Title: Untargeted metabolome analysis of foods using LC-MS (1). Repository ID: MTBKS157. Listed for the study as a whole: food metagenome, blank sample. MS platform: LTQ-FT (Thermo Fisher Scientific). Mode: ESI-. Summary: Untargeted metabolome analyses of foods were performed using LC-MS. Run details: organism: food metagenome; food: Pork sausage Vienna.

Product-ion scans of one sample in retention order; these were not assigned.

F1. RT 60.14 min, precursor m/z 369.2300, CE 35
"peak_mz","Rel. Int."
"169.126","118"
"177.111","82"
"185.040","60"
"189.174","156"
"195.079","94"
"233.050","41"
"253.155","43"
"271.296","82"
"275.114","54"
"289.290","76"
"293.203","60"
"301.093","48"
"307.323","155"
"311.235","67"
"315.237","41"
"325.277","205"
"332.992","219"
"334.037","192"
"335.052","66"
"341.789","135"
"351.195","999"
"352.192","70"
"354.229","366"
"355.070","132"

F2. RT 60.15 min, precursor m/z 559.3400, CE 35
"peak_mz","Rel. Int."
"508.417","999"
"509.470","715"
"523.933","43"

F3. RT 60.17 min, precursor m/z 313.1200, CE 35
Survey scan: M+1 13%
"peak_mz","Rel. Int."
"241.108","103"
"251.257","58"
"267.153","60"
"269.109","260"
"285.140","999"
"295.112","112"

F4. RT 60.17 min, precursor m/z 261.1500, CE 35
"peak_mz","Rel. Int."
"243.123","999"

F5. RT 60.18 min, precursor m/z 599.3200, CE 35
"peak_mz","Rel. Int."
"223.081","209"
"241.112","331"
"283.344","999"
"315.259","618"
"385.192","93"
"419.387","339"
"431.058","160"
"443.500","167"
"483.367","199"
"503.047","106"
"508.566","121"
"509.367","606"
"511.349","101"
"514.183","244"
"527.593","101"
"531.138","197"
"535.634","135"
"537.380","162"
"539.743","221"
"545.099","130"
"552.737","274"
"553.714","232"
"555.154","989"
"563.347","264"
"568.917","232"
"580.854","326"
"581.638","829"
"584.154","282"

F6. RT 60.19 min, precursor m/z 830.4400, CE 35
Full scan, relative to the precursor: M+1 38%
"peak_mz","Rel. Int."
"433.667","197"
"458.321","159"
"487.438","70"
"509.377","64"
"516.305","75"
"559.234","203"
"576.378","56"
"641.165","337"
"647.938","85"
"657.020","68"
"698.762","107"
"706.463","50"
"708.797","106"
"742.709","55"
"766.986","131"
"774.838","482"
"784.370","999"
"786.866","295"
"795.317","48"
"798.133","290"
"800.292","119"
"801.119","69"
"803.284","151"
"813.212","228"

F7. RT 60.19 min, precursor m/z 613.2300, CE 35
"peak_mz","Rel. Int."
"253.058","66"
"329.294","50"
"331.188","141"
"343.341","45"
"419.739","75"
"477.127","42"
"507.376","99"
"508.392","999"
"509.526","196"
"551.403","260"
"552.197","78"
"567.100","66"
"568.671","45"
"569.407","353"
"595.284","315"

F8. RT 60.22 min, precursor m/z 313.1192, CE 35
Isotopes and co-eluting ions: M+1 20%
"peak_mz","Rel. Int."
"241.146","140"
"251.161","68"
"267.162","55"
"269.162","280"
"285.148","999"
"295.060","87"

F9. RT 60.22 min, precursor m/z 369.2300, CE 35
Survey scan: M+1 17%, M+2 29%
"peak_mz","Rel. Int."
"149.061","158"
"155.003","62"
"157.073","61"
"165.061","142"
"166.961","93"
"168.865","42"
"188.907","95"
"193.073","79"
"195.078","213"
"217.181","71"
"233.122","62"
"243.042","62"
"255.171","72"
"271.287","107"
"281.729","49"
"289.148","104"
"315.276","43"
"323.140","145"
"325.286","172"
"327.172","70"
"331.916","61"
"333.240","61"
"337.310","88"
"351.324","999"
"352.729","50"
"354.084","516"
"355.151","156"

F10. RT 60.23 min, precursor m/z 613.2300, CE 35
"peak_mz","Rel. Int."
"269.161","50"
"301.058","73"
"325.081","70"
"342.959","180"
"400.117","44"
"414.836","73"
"416.451","40"
"447.987","48"
"449.472","41"
"477.209","50"
"507.181","83"
"508.401","999"
"509.400","344"
"533.366","48"
"534.449","47"
"539.237","170"
"551.299","452"
"553.312","70"
"566.874","107"
"568.078","47"
"569.227","617"
"577.067","169"
"584.159","72"
"585.580","148"
"595.244","660"
"597.376","80"
"598.320","54"
"599.203","107"

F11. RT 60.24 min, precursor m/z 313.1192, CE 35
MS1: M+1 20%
"peak_mz","Rel. Int."
"227.076","43"
"239.121","54"
"240.089","44"
"241.139","149"
"242.150","90"
"251.105","61"
"252.195","123"
"267.082","78"
"268.079","52"
"269.217","272"
"270.260","323"
"285.180","988"
"286.200","999"
"295.300","152"
"296.311","76"
"299.077","60"

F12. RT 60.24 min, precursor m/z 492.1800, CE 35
"peak_mz","Rel. Int."
"280.952","44"
"287.206","43"
"306.137","76"
"313.202","50"
"445.503","52"
"448.309","774"
"454.284","339"
"456.134","999"
"457.154","100"

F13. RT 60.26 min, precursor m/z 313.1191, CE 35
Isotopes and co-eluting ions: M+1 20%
"peak_mz","Rel. Int."
"239.217","43"
"241.149","113"
"251.201","71"
"269.128","251"
"285.158","999"
"295.058","51"

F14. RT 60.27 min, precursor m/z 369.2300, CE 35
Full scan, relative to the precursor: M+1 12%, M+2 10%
"peak_mz","Rel. Int."
"110.855","49"
"149.126","132"
"167.145","173"
"177.114","47"
"185.078","99"
"189.160","77"
"193.225","50"
"205.132","54"
"219.047","68"
"233.099","71"
"235.128","43"
"288.825","110"
"297.290","57"
"308.116","62"
"310.935","79"
"323.049","185"
"325.292","223"
"331.279","48"
"333.291","179"
"334.080","71"
"337.315","45"
"339.256","57"
"341.016","93"
"351.296","999"
"354.088","533"
"355.244","62"

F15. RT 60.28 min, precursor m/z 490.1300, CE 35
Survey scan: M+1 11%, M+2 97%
"peak_mz","Rel. Int."
"454.204","999"
"455.080","43"
"472.169","82"

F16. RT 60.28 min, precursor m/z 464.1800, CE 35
"peak_mz","Rel. Int."
"376.330","59"
"420.290","999"
"428.421","59"

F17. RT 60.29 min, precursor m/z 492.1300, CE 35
"peak_mz","Rel. Int."
"287.178","40"
"313.206","93"
"315.109","80"
"357.026","63"
"445.239","54"
"446.118","83"
"448.317","936"
"454.255","485"
"455.357","150"
"456.309","999"
"474.419","42"

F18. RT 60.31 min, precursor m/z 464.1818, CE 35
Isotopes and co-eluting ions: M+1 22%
"peak_mz","Rel. Int."
"376.280","94"
"420.316","999"

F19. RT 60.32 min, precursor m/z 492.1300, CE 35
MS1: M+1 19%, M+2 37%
"peak_mz","Rel. Int."
"313.293","46"
"445.415","67"
"447.543","110"
"448.335","817"
"454.213","530"
"455.259","281"
"456.323","999"
"474.358","55"

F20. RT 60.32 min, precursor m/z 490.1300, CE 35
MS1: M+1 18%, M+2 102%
"peak_mz","Rel. Int."
"443.415","43"
"452.237","55"
"454.262","999"
"471.986","83"

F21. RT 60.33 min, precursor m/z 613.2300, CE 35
"peak_mz","Rel. Int."
"269.205","48"
"447.986","168"
"449.114","43"
"493.092","44"
"507.370","98"
"508.376","999"
"509.439","207"
"525.264","164"
"534.235","73"
"539.501","42"
"541.221","44"
"551.362","158"
"552.422","105"
"567.526","51"
"569.354","269"
"584.212","46"
"594.244","46"
"595.297","245"
"598.269","45"

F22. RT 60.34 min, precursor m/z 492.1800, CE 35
"peak_mz","Rel. Int."
"287.091","48"
"331.274","69"
"445.416","60"
"448.271","808"
"454.212","456"
"456.170","999"
"457.318","68"
"464.343","43"

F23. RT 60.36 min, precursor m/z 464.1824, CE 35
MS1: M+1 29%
"peak_mz","Rel. Int."
"376.339","66"
"420.290","999"

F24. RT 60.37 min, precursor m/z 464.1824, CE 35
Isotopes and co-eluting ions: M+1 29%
"peak_mz","Rel. Int."
"377.405","45"
"420.256","615"
"421.243","999"

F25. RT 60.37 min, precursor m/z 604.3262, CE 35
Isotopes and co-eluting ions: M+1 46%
"peak_mz","Rel. Int."
"179.088","101"
"209.924","69"
"254.106","355"
"272.169","418"
"306.270","43"
"307.303","90"
"462.361","67"
"475.377","999"
"540.144","56"
"541.847","49"
"544.127","67"
"558.108","134"
"560.253","265"
"566.350","95"
"568.090","50"
"569.328","53"
"574.031","46"
"575.196","81"
"586.356","998"
"587.115","146"

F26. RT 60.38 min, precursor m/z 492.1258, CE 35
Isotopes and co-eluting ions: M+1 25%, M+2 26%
"peak_mz","Rel. Int."
"241.143","56"
"287.220","43"
"345.007","42"
"404.307","104"
"445.346","78"
"446.739","40"
"448.206","656"
"449.055","40"
"454.238","473"
"455.733","572"
"456.397","999"
"464.302","43"

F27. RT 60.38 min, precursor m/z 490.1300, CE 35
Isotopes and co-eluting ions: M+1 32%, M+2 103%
"peak_mz","Rel. Int."
"446.315","42"
"454.176","999"
"472.304","49"

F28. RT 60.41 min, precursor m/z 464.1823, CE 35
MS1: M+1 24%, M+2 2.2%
"peak_mz","Rel. Int."
"377.428","61"
"420.394","277"
"421.283","999"

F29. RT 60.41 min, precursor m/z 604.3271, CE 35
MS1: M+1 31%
"peak_mz","Rel. Int."
"179.007","77"
"210.068","63"
"254.107","433"
"272.237","354"
"306.991","45"
"424.441","50"
"475.453","470"
"503.426","46"
"508.434","48"
"517.264","86"
"519.271","82"
"558.671","71"
"561.265","68"
"568.558","56"
"586.373","999"
"587.097","72"
"593.877","69"
"599.092","47"

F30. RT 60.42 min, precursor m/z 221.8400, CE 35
"peak_mz","Rel. Int."
"85.070","421"
"107.090","142"
"109.145","232"
"110.905","207"
"121.970","174"
"122.848","127"
"131.023","355"
"148.893","199"
"152.086","85"
"163.128","263"
"164.874","316"
"177.038","999"
"179.086","161"
"186.970","896"
"193.130","469"
"201.191","385"
"201.994","227"
"204.990","967"
"206.092","271"

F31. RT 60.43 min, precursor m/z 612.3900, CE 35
"peak_mz","Rel. Int."
"336.323","136"
"360.224","87"
"436.256","160"
"449.042","57"
"450.287","68"
"463.205","58"
"473.184","44"
"500.703","60"
"508.474","999"
"528.125","108"
"533.822","70"
"540.969","46"
"550.576","150"
"552.453","70"
"554.469","60"
"567.245","53"
"568.500","77"
"576.100","75"
"593.488","44"
"594.242","81"
"595.446","44"
"598.140","57"

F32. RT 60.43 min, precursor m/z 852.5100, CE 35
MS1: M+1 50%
"peak_mz","Rel. Int."
"701.037","53"
"701.782","153"
"713.578","75"
"748.998","45"
"788.358","67"
"793.410","999"

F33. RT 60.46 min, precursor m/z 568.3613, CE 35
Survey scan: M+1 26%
"peak_mz","Rel. Int."
"508.386","999"

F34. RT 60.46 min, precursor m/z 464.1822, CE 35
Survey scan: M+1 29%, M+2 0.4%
"peak_mz","Rel. Int."
"377.347","54"
"420.346","525"
"421.277","999"

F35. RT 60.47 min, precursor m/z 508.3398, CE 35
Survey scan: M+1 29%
"peak_mz","Rel. Int."
"283.299","999"
"464.293","57"
"472.005","43"

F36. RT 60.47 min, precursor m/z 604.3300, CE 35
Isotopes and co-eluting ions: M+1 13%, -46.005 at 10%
"peak_mz","Rel. Int."
"179.114","212"
"254.209","730"
"272.180","346"
"306.102","81"
"402.024","67"
"452.273","84"
"475.366","845"
"508.197","132"
"509.151","56"
"515.281","167"
"516.153","89"
"526.073","50"
"527.842","114"
"528.761","89"
"536.761","50"
"540.710","57"
"544.491","83"
"557.851","236"
"560.268","75"
"561.069","57"
"566.405","70"
"568.067","327"
"569.130","60"
"572.814","60"
"576.378","116"
"580.660","86"
"586.354","999"
"589.172","136"

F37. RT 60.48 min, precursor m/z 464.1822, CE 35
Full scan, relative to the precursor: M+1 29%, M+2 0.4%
"peak_mz","Rel. Int."
"378.311","54"
"420.367","134"
"421.266","239"
"422.264","999"

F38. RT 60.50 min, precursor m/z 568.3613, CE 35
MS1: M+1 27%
"peak_mz","Rel. Int."
"508.471","999"

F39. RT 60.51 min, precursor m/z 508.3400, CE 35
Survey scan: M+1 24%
"peak_mz","Rel. Int."
"283.280","999"
"464.277","108"
"470.216","40"
"472.058","61"

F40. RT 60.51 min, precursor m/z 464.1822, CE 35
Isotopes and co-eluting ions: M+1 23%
"peak_mz","Rel. Int."
"378.247","70"
"420.410","89"
"421.287","304"
"422.310","999"

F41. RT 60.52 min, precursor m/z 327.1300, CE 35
"peak_mz","Rel. Int."
"134.159","103"
"148.002","156"
"180.096","250"
"255.258","43"
"281.253","46"
"283.255","101"
"299.165","999"
"309.328","175"

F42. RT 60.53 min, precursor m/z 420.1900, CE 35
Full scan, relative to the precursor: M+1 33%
"peak_mz","Rel. Int."
"251.125","48"
"253.143","78"
"333.287","45"
"348.357","290"
"361.366","41"
"376.290","999"
"377.436","82"
"384.229","57"
"402.216","40"

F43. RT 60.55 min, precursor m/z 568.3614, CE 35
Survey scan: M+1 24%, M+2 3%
"peak_mz","Rel. Int."
"508.344","999"

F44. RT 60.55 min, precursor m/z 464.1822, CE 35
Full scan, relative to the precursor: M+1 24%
"peak_mz","Rel. Int."
"378.259","93"
"420.242","110"
"421.269","432"
"422.275","999"

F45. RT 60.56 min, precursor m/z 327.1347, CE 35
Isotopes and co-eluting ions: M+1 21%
"peak_mz","Rel. Int."
"134.063","126"
"147.984","120"
"152.065","41"
"180.108","218"
"255.108","42"
"283.179","90"
"299.222","999"
"309.223","51"
"312.139","52"

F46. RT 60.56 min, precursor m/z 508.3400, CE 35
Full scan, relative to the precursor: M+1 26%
"peak_mz","Rel. Int."
"283.355","999"
"464.133","63"
"472.200","44"

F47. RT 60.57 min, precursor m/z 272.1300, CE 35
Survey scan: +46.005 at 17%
"peak_mz","Rel. Int."
"145.003","83"
"145.933","224"
"158.984","999"
"187.055","548"
"230.146","100"
"253.904","72"

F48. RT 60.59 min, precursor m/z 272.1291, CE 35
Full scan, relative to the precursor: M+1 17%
"peak_mz","Rel. Int."
"145.017","86"
"145.996","216"
"158.982","999"
"186.965","776"
"188.121","60"
"189.128","41"
"230.227","70"
"254.095","69"

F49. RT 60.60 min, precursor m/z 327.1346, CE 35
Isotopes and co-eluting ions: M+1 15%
"peak_mz","Rel. Int."
"134.043","91"
"147.973","111"
"180.046","167"
"255.271","45"
"281.186","48"
"283.172","82"
"299.135","999"
"309.163","92"

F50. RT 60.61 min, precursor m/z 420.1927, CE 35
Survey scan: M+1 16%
"peak_mz","Rel. Int."
"251.293","69"
"252.171","102"
"253.192","128"
"348.348","295"
"361.311","42"
"376.367","999"
"377.358","65"
"384.162","74"
"402.373","50"

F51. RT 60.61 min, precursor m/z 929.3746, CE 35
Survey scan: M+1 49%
"peak_mz","Rel. Int."
"344.200","68"
"348.249","119"
"376.229","124"
"420.328","400"
"464.214","999"
"559.382","47"
"563.219","51"
"597.995","78"
"867.139","90"
"885.107","57"
"912.280","77"
